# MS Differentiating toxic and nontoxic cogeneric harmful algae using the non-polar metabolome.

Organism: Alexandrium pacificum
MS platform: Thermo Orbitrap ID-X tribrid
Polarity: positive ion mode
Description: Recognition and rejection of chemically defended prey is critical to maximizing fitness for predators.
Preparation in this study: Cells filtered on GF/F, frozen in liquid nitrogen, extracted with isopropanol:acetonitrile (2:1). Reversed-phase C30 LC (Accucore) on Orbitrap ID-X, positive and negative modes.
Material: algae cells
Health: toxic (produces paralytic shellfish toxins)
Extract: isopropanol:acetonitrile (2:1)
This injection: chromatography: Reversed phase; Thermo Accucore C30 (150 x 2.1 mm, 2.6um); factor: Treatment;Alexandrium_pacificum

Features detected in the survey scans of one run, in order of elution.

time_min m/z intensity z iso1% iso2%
4.47 601.423 5.0e5 1 49 -
4.48 825.549 2.2e6 1 64 21
4.48 775.549 1.0e6 1 42 13
4.48 603.535 8.7e5 1 60 -
4.48 566.478 6.3e5 1 35 -
4.48 701.544 5.6e5 - - -
4.48 1202.003 4.8e5 1 77 -
4.49 771.573 9.2e5 1 63 -
4.49 912.635 7.5e5 - - -
4.49 685.480 6.7e5 1 53 -
4.49 1098.715 6.4e5 1 68 -
4.49 338.342 6.3e5 1 25 -
4.49 577.519 5.9e5 - - -
4.49 684.556 5.8e5 1 40 -
4.49 289.216 5.5e5 - - -
4.49 662.535 4.6e5 - - -
4.50 661.480 3.4e6 1 41 9
4.50 606.509 1.8e6 1 47 -
4.50 611.465 1.0e6 1 42 -
4.50 846.609 1.0e6 1 50 -
4.50 592.494 9.6e5 1 39 -
4.50 797.531 8.8e5 1 48 -
4.50 705.578 7.2e5 1 57 -
4.50 851.564 5.4e5 1 54 -
4.50 896.640 5.3e5 1 79 -
4.50 639.498 5.2e5 - - -
4.50 727.560 4.9e5 - - -
4.50 832.608 4.7e5 - - -
4.50 1197.924 7.6e5 1 70 -
4.50 597.449 6.8e5 1 52 -
4.50 694.541 6.6e5 1 52 -
4.51 668.525 1.5e6 1 49 -
4.51 1224.972 9.9e5 1 66 26
4.51 828.578 8.7e5 1 57 -
4.51 725.518 7.4e5 1 60 -
4.51 587.467 7.4e5 1 35 -
4.51 814.619 7.1e5 - - -
4.51 687.496 5.6e5 1 67 -
4.52 1221.924 2.5e6 1 82 42
4.52 651.439 2.1e6 1 56 -
4.52 569.457 6.3e5 1 58 -
4.52 653.523 6.0e5 - - -
4.52 640.530 5.1e5 1 53 -
4.52 922.677 4.7e5 - - -
4.53 1242.984 5.9e5 1 69 50
4.53 780.577 5.4e5 - - -
4.54 720.562 3.4e6 1 48 10
4.54 595.472 2.8e6 1 40 9
4.54 750.586 2.2e6 1 45 12
4.54 850.617 2.0e6 1 49 15
4.54 631.540 1.7e6 1 45 -
4.54 173.449 6.7e5 - - -
4.54 313.274 5.9e5 - - -
4.54 477.478 5.0e5 1 44 -
4.55 1363.061 8.6e5 1 90 -
4.55 1072.307 6.5e5 1 98 -
4.55 848.588 6.2e5 1 46 -
4.55 676.572 4.8e5 - - -
4.56 311.237 5.9e5 - - -
4.56 674.516 4.7e5 - - -
4.57 790.560 7.0e5 1 41 -
4.57 972.692 6.3e5 1 79 19
4.57 703.452 6.0e5 1 51 -
4.59 424.451 1.7e6 1 36 9
4.59 756.599 7.8e5 1 48 -
4.59 339.289 4.6e5 - - -
4.60 683.557 5.2e5 - - -
4.61 751.533 3.5e6 1 44 12
4.62 610.184 1.0e6 1 29 25
4.62 774.609 8.3e5 1 57 -
4.62 717.651 6.8e5 1 52 -
4.62 754.619 2.6e6 1 47 11
4.62 661.480 1.7e6 1 45 11
4.62 780.635 8.5e5 1 47 -
4.62 830.593 6.1e5 1 54 -
4.62 900.671 5.4e5 - - -
4.63 684.556 1.3e6 1 45 -
4.63 800.661 6.4e5 1 43 -
4.64 761.512 5.3e5 1 60 14
4.65 756.556 2.7e6 1 55 17
4.65 784.588 8.2e5 1 60 15
4.65 914.651 5.3e5 1 63 26
4.66 632.525 3.5e6 1 41 9
4.66 806.614 9.5e5 1 54 25
4.66 637.480 7.3e5 1 52 -
4.66 759.567 5.3e5 1 42 -
4.66 660.556 5.1e5 1 48 -
4.67 1028.755 8.2e5 1 71 28
4.67 709.573 6.7e5 - - -
4.67 450.467 5.9e5 - - -
4.67 1004.755 5.8e5 1 54 29
4.67 958.734 5.8e5 1 82 -
4.67 704.523 5.7e5 1 52 -
4.69 550.629 3.9e6 1 38 8
4.69 1042.771 5.0e5 1 83 34
4.70 436.342 1.5e6 - - -
4.70 707.703 1.4e6 1 49 -
4.70 986.708 6.8e5 1 62 21
4.71 586.519 2.2e6 1 42 10
4.71 626.512 1.5e6 1 45 9
4.72 749.677 2.1e6 1 52 13
4.72 1054.653 1.3e6 1 78 25
4.72 949.605 9.7e5 1 61 22
4.72 958.677 6.9e5 1 72 -
4.72 413.266 5.8e5 1 34 -
4.73 535.433 3.5e6 1 34 5
4.73 1047.877 2.6e6 1 66 21
4.73 530.478 7.2e5 1 34 -
4.73 495.441 6.3e5 1 24 -
4.74 775.692 3.8e6 1 47 14
4.74 602.481 1.2e6 1 33 -
4.74 647.539 1.1e6 1 34 -
4.74 987.904 9.4e5 1 62 15
4.74 689.586 9.0e5 1 49 -
4.74 703.602 5.6e5 1 51 -
4.74 624.463 5.1e5 1 32 -
4.75 780.575 2.3e6 1 46 13
4.75 475.460 1.8e6 1 34 4
4.76 591.535 4.6e5 1 42 -
4.77 993.053 1.4e6 1 66 30
4.77 844.758 9.6e5 - - -
4.77 511.531 4.9e5 1 40 -
4.78 880.666 2.4e6 1 54 24
4.78 526.567 1.7e6 1 34 -
4.78 1117.985 1.5e6 1 75 27
4.78 1063.935 1.0e6 1 92 27
4.78 1139.967 6.8e5 1 87 34
4.78 716.583 5.8e5 1 52 -
4.78 703.470 4.8e5 1 54 -
4.78 337.274 4.7e5 - - -
4.78 568.614 4.6e5 1 44 -
4.79 688.551 1.4e6 1 42 8
4.79 497.515 1.1e6 1 43 -
4.79 1041.953 1.1e6 1 57 29
4.79 1275.971 8.5e5 1 101 47
4.79 665.514 8.2e5 1 43 -
4.79 617.550 4.6e5 1 47 -
4.80 843.755 1.4e6 - - -
4.80 589.483 1.1e6 1 36 -
4.80 1199.940 1.1e6 1 82 50
4.80 772.594 9.5e5 1 45 15
4.80 571.472 6.1e5 1 48 -
4.81 634.541 1.0e6 1 41 11
4.81 721.646 7.5e5 1 40 -
4.81 931.964 6.5e5 1 77 20
4.81 693.507 5.3e5 1 55 -
4.82 1115.924 3.7e6 1 79 30
4.82 618.509 5.1e5 1 40 -
4.83 566.598 3.5e6 1 36 11
4.83 580.614 2.2e6 1 37 7
4.83 1203.029 5.4e5 1 88 42
4.84 1225.956 6.7e5 1 81 38
4.84 1344.987 4.9e5 1 82 39
4.84 1268.956 4.7e5 1 110 40
4.85 778.590 3.8e6 1 53 15
4.85 637.480 3.6e6 1 39 8
4.85 736.543 2.8e6 1 61 13
4.85 1141.940 1.6e6 1 73 37
4.85 660.556 1.1e6 1 49 -
4.85 615.498 7.8e5 1 50 -
4.85 1102.850 7.7e5 1 54 25
4.85 524.551 6.6e5 1 52 -
4.85 1427.021 3.5e6 1 99 55
4.85 1342.927 3.0e6 1 86 38
4.85 1370.958 2.7e6 1 101 57
4.85 1294.971 8.0e5 1 90 35
4.85 1299.927 7.1e5 1 84 46
4.85 840.587 5.9e5 1 41 -
4.85 1251.972 4.9e5 1 115 47
4.85 791.549 4.8e5 1 68 -
4.86 685.436 1.8e6 1 47 14
4.87 808.630 2.1e6 1 42 9
4.87 707.491 1.1e6 - - -
4.87 722.528 5.4e5 1 59 -
4.90 763.527 1.0e6 1 49 -
4.90 786.603 1.0e6 1 53 18
4.92 732.556 1.2e6 1 50 15
4.93 588.499 2.0e6 1 36 -
4.93 560.467 8.6e5 1 30 -
4.93 1030.771 8.1e5 1 68 31
4.93 565.423 6.3e5 1 35 -
4.93 988.724 5.6e5 - - -
4.93 749.677 5.0e5 1 64 -
4.93 731.666 4.9e5 1 43 -
4.94 287.201 6.1e5 - - -
4.94 960.692 5.4e5 1 81 -
4.95 964.666 8.3e5 1 56 25
4.95 778.560 6.0e5 1 48 -
4.95 1044.786 5.4e5 1 69 24
4.96 870.682 3.5e6 1 57 19
4.96 1054.771 1.1e6 1 82 24
4.96 1012.724 8.7e5 1 59 19
4.96 984.692 7.7e5 1 69 -
4.96 1068.786 6.7e5 1 81 31
4.96 992.697 5.6e5 1 64 -
4.96 644.525 8.3e5 1 39 10
4.96 416.373 6.3e5 - - -
4.97 582.509 2.9e6 1 40 7
4.97 587.465 2.0e6 1 36 8
4.97 1151.940 5.1e5 1 67 30
